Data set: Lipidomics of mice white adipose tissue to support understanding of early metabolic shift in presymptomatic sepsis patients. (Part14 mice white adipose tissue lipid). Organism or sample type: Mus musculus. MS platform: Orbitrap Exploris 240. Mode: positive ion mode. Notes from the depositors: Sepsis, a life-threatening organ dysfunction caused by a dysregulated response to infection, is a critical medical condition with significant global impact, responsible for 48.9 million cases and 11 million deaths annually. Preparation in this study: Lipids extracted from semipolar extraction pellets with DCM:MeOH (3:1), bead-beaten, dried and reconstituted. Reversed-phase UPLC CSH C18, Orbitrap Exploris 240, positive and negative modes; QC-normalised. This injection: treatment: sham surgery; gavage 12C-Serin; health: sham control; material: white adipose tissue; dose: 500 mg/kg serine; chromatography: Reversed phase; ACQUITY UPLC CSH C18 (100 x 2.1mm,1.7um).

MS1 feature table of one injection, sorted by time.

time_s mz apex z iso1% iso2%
275 299.062 2.5e5 1 20 -
275 554.174 1.6e5 - - -
275 660.489 1.2e5 - - -
276 640.195 4.9e5 1 61 46
276 654.211 1.4e5 1 58 -
278 658.439 3.4e5 1 44 -
278 736.543 3.0e5 1 59 19
278 585.349 1.5e5 1 39 -
279 490.232 1.3e5 1 36 -
281 643.430 1.8e5 1 45 -
287 389.112 7.4e5 - - -
287 223.063 9.2e5 - - -
287 359.028 7.9e5 - - -
287 227.451 6.6e5 - - -
287 225.043 6.3e5 - - -
287 876.305 6.2e5 - - -
287 285.009 5.1e5 - - -
287 429.089 4.9e5 - - -
287 297.082 4.7e5 - - -
288 519.139 8.1e5 - - -
288 268.978 5.6e5 - - -
289 803.244 1.3e6 - - -
289 817.259 8.3e5 - - -
290 288.922 4.3e5 - - -
291 712.515 1.0e6 1 46 31
291 350.892 2.4e5 - - -
291 653.442 8.7e5 1 52 -
291 740.548 2.6e5 - - -
291 705.212 1.9e5 - - -
291 557.348 1.7e5 2 35 -
292 239.103 3.4e5 - - -
292 856.637 2.0e5 - - -
292 612.163 1.9e5 1 45 -
293 376.313 1.4e6 2 49 -
293 424.363 1.6e5 - - -
293 661.247 1.4e5 - - -
293 554.198 3.4e5 1 33 -
294 515.365 1.3e5 - - -
295 588.454 2.1e5 1 37 -
295 800.580 2.1e5 1 51 -
295 818.590 1.5e5 1 55 -
297 528.411 1.3e5 1 30 -
297 745.154 4.0e5 1 70 61
297 666.531 3.5e5 1 48 -
297 783.110 2.5e5 1 70 69
297 804.223 1.8e5 1 64 52
297 671.487 1.2e5 1 69 -
298 430.653 5.4e5 3 66 -
298 645.476 1.0e6 2 82 -
298 790.211 9.9e5 1 69 58
299 1289.945 1.2e5 1 72 31
300 836.199 4.1e5 1 80 61
300 752.545 2.0e5 1 55 -
300 696.483 1.4e5 1 52 -
302 519.139 3.3e5 - - -
302 520.140 1.9e5 1 54 23
302 503.108 1.6e5 1 47 26
303 802.595 1.5e5 1 51 -
309 470.369 1.3e5 1 24 -
309 429.373 3.8e5 1 36 -
309 469.365 1.8e5 - - -
311 684.454 2.3e5 1 48 -
312 535.170 1.6e5 - - -
312 552.197 1.3e5 1 42 -
313 431.352 1.2e5 - - -
314 926.249 1.9e5 1 77 69
315 800.581 1.4e5 - - -
315 430.653 1.5e5 3 59 -
316 645.476 3.1e5 2 83 -
316 650.470 1.7e5 1 40 -
316 652.551 1.2e5 1 46 -
318 686.182 6.2e5 1 61 47
318 669.155 2.3e5 1 60 44
319 780.554 5.4e5 1 47 16
320 804.226 8.0e5 1 73 57
320 783.110 5.6e5 1 66 59
320 767.135 4.1e5 1 64 51
320 818.240 2.2e5 - - -
320 819.241 2.0e5 1 79 34
320 1007.302 1.2e5 1 94 58
321 445.120 9.0e5 1 43 23
322 462.147 1.4e6 1 37 23
322 612.200 1.7e5 1 53 37
322 553.895 1.4e5 2 75 -
322 701.559 3.7e5 1 35 11
326 426.431 2.8e5 1 30 -
326 214.918 2.1e5 - - -
326 389.397 2.8e5 1 16 -
326 941.230 2.3e5 1 77 39
326 697.253 1.7e5 - - -
326 940.229 1.7e5 - - -
326 926.255 1.5e5 1 76 61
326 854.569 1.3e5 1 49 -
326 610.184 1.2e5 - - -
326 752.538 1.2e5 - - -
327 593.158 1.2e6 1 56 40
327 912.197 7.9e5 1 73 71
327 726.305 3.1e5 1 41 44
327 711.269 1.6e5 - - -
327 671.183 1.5e5 1 64 -
328 684.454 1.2e6 1 54 11
328 355.070 4.3e5 1 28 17
328 712.293 3.3e5 1 57 42
328 691.172 2.5e5 1 59 66
328 968.260 1.6e5 1 92 85
328 719.541 1.3e5 - - -
328 495.889 1.2e5 2 48 -
328 611.365 5.1e5 1 48 16
328 656.425 2.0e5 - - -
328 565.354 1.7e5 - - -
328 496.421 1.3e5 1 52 -
328 704.521 1.3e5 2 76 -
329 716.230 3.5e5 1 52 44
330 837.621 5.3e5 1 47 25
330 419.314 2.9e5 2 50 -
330 203.086 1.4e5 - - -
330 933.695 1.4e5 - - -
330 900.800 9.2e5 - - -
330 874.785 8.2e5 1 52 -
330 898.786 6.1e5 - - -
330 872.770 5.1e5 - - -
330 876.799 4.8e5 - - -
330 379.014 3.6e5 - - -
330 383.331 3.0e5 1 38 -
330 636.556 2.3e5 1 27 -
330 846.755 1.8e5 - - -
330 924.270 1.7e5 - - -
330 634.541 1.5e5 - - -
330 469.798 1.3e5 - - -
330 241.100 1.2e5 - - -
334 345.604 2.0e5 3 58 -
334 517.903 1.4e6 2 67 -
334 790.212 4.8e5 1 78 66
334 1034.798 3.5e5 1 73 22
335 762.180 1.2e6 1 64 53
335 783.110 1.6e5 1 66 55
335 818.239 1.6e5 - - -
335 819.239 1.4e5 1 70 35
336 804.225 1.9e5 1 80 60
336 767.136 1.7e5 1 67 60
342 912.197 6.3e5 1 84 73
342 940.228 3.3e5 1 88 77
342 968.260 2.6e5 1 82 78
343 612.201 2.3e5 1 54 38
344 831.573 1.8e5 1 30 -
345 726.530 3.1e5 1 47 -
346 754.562 1.0e6 1 54 16
346 698.499 7.4e5 1 45 15
346 830.569 2.8e5 - - -
346 740.547 2.2e5 1 42 -
347 742.245 1.3e6 1 76 56
347 762.507 4.3e5 1 38 12
347 714.214 2.7e5 1 70 47
348 836.199 6.9e5 1 75 59
348 730.538 5.1e5 1 51 20
348 780.554 3.1e5 1 46 -
348 864.232 1.5e5 1 69 63
352 972.257 1.2e5 1 49 -
352 912.197 1.2e6 1 82 74
352 940.229 3.9e5 1 85 70
353 968.260 5.0e5 - - -
353 969.261 4.9e5 1 83 48
353 787.065 2.9e5 2 82 -
353 525.046 2.3e5 3 97 -
353 954.244 1.5e5 1 92 76
354 654.247 2.9e5 1 64 49
355 774.898 1.2e5 - - -
356 689.559 1.8e5 1 32 -
356 1034.797 1.6e5 1 72 -
356 517.903 5.5e5 2 65 -
358 402.349 3.2e5 1 39 -
359 368.389 1.6e5 1 30 -
360 385.347 1.8e5 1 28 -
361 762.180 1.2e6 1 70 57
361 790.211 2.1e5 1 79 61
362 593.158 5.7e5 1 55 37
364 668.546 2.4e5 1 40 -
368 723.143 1.9e5 - - -
368 258.098 1.3e5 - - -
368 685.187 6.4e5 - - -
368 686.186 6.2e5 - - -
368 724.144 2.0e5 1 50 -
368 445.368 2.0e5 - - -
368 760.223 1.9e5 - - -
368 597.136 1.9e5 - - -
368 274.274 1.5e5 - - -
369 703.214 8.7e5 - - -
369 704.212 6.8e5 1 53 -
369 780.554 4.0e5 - - -
369 852.638 2.9e5 - - -
369 847.606 2.4e5 - - -
369 733.543 1.3e5 - - -
372 865.267 7.6e5 1 78 -
372 359.028 6.4e5 - - -
372 628.194 5.5e5 - - -
372 225.043 5.4e5 - - -
372 857.203 4.7e5 - - -
372 858.201 4.4e5 - - -
372 851.634 3.9e5 - - -
372 227.448 3.6e5 - - -
